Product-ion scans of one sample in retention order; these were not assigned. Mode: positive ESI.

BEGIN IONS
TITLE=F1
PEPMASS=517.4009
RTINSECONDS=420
117.087 87
139.075 100
149.099 72
175.974 62
233.192 74
235.122 95
257.110 66
262.886 69
277.140 85
289.134 89
303.186 77
326.981 57
329.162 66
329.187 67
341.193 70
354.117 72
355.177 64
355.263 89
364.889 82
365.319 75
374.194 82
375.172 75
389.209 87
389.303 72
450.833 66
470.335 57
515.258 52
515.344 56
END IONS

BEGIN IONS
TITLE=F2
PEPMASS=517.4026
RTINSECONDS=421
133.101 73
137.017 71
158.961 100
179.108 68
226.949 74
237.095 60
255.020 65
261.098 76
263.102 84
263.128 71
289.139 77
289.207 97
333.207 97
341.873 66
346.143 79
346.847 86
353.151 87
371.891 69
378.243 79
393.185 68
405.301 66
415.136 69
418.170 69
424.839 71
425.146 77
483.363 63
508.890 69
515.326 73
END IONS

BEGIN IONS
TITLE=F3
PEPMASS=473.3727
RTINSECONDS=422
223.064 87
269.098 77
273.695 61
289.039 64
289.266 100
290.924 80
291.199 48
291.236 54
293.175 45
293.939 72
300.979 65
303.238 64
310.913 84
317.095 86
320.193 72
336.890 55
342.893 62
353.016 51
356.082 87
387.311 67
394.836 57
401.288 78
415.274 54
439.196 93
444.274 58
450.753 74
455.188 61
455.315 57
END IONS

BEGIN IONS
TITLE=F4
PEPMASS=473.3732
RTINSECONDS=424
135.000 40
155.031 34
200.951 32
208.072 49
216.173 24
267.153 54
269.268 34
277.143 54
292.902 41
295.152 23
299.917 72
300.886 51
302.884 43
311.286 51
328.130 51
333.876 49
350.885 55
359.923 53
371.853 30
389.818 47
404.845 36
405.241 42
428.222 42
452.166 29
457.186 39
471.259 100
END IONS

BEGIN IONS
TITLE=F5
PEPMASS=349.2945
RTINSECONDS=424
105.067 15
107.084 19
109.060 16
119.084 14
120.091 13
122.075 14
123.038 12
123.079 54
123.113 16
124.082 19
125.084 18
125.994 12
137.096 15
151.148 16
162.136 13
177.127 21
179.144 100
183.115 12
193.157 13
197.980 16
233.061 13
237.107 12
239.097 16
252.165 14
267.094 15
298.918 13
320.871 15
347.274 15
END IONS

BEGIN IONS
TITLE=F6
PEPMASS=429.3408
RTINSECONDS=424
139.037 61
158.963 57
169.055 71
171.035 45
198.953 23
206.899 67
274.895 44
278.902 49
286.154 100
286.912 52
294.895 45
301.096 40
303.189 36
311.293 59
332.369 61
333.829 87
334.233 67
339.225 68
345.215 37
357.236 55
359.236 44
371.189 73
385.152 87
386.712 37
405.145 59
410.414 49
427.230 41
END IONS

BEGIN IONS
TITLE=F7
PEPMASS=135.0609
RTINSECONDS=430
93.068 17
97.989 13
106.062 25
107.086 13
118.065 9
119.077 8
120.080 21
121.088 100
122.091 10
END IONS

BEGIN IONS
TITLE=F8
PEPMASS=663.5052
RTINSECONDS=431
216.073 57
226.949 56
237.110 84
276.137 94
280.906 50
293.128 63
295.018 68
300.882 69
314.994 90
349.175 100
354.937 65
365.239 59
385.172 72
388.295 91
395.204 74
412.804 57
451.823 60
521.743 51
541.126 56
580.156 50
580.890 51
584.498 75
592.139 85
594.791 78
604.245 60
605.361 65
607.046 66
661.366 63
END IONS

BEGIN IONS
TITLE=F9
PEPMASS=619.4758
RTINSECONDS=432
165.127 98
175.036 75
193.047 97
221.114 74
262.917 89
292.158 95
310.160 89
317.210 74
322.903 72
328.888 72
330.905 70
370.872 72
371.159 77
390.275 69
397.186 75
423.205 87
441.858 92
448.822 67
449.235 89
449.307 70
451.215 74
476.798 69
491.286 75
517.394 69
554.130 100
559.432 70
612.882 85
617.478 75
END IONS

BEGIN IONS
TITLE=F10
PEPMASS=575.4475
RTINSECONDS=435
107.965 94
111.039 60
128.955 86
133.051 64
135.002 91
201.892 80
243.950 79
257.138 63
288.925 66
292.120 64
331.184 71
341.093 56
347.181 60
364.206 73
371.312 73
392.858 71
393.173 71
395.295 86
406.829 61
419.984 94
426.827 73
475.264 63
478.811 81
479.281 64
480.262 74
539.803 77
557.428 100
573.329 71
END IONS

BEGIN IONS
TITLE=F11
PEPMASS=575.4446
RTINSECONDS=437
134.998 72
159.011 56
203.138 84
205.114 64
226.952 67
244.980 80
261.156 68
264.971 68
270.268 74
287.117 65
304.914 58
312.069 54
319.144 55
319.222 81
325.181 78
347.252 84
349.188 70
364.247 65
365.236 61
383.966 75
399.198 65
416.837 75
459.376 62
470.236 65
504.741 100
505.354 65
511.367 58
539.160 87
END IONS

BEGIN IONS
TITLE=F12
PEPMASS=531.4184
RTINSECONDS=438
117.092 70
127.997 61
150.019 61
178.098 64
207.085 53
216.032 53
218.235 72
222.917 100
250.150 58
289.077 62
305.206 73
315.217 65
323.035 54
330.123 53
337.896 44
364.950 59
371.166 49
374.263 53
377.856 65
387.178 62
408.275 48
409.181 47
416.837 59
445.370 69
466.342 46
470.369 62
473.331 43
529.294 64
END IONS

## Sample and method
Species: Acropora yongei
Mass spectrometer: maXis
Sample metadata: extract: 70% methanol; material: coral tissue extract; method: C18 UPLC, positive ESI, maXis Q-TOF
Dataset: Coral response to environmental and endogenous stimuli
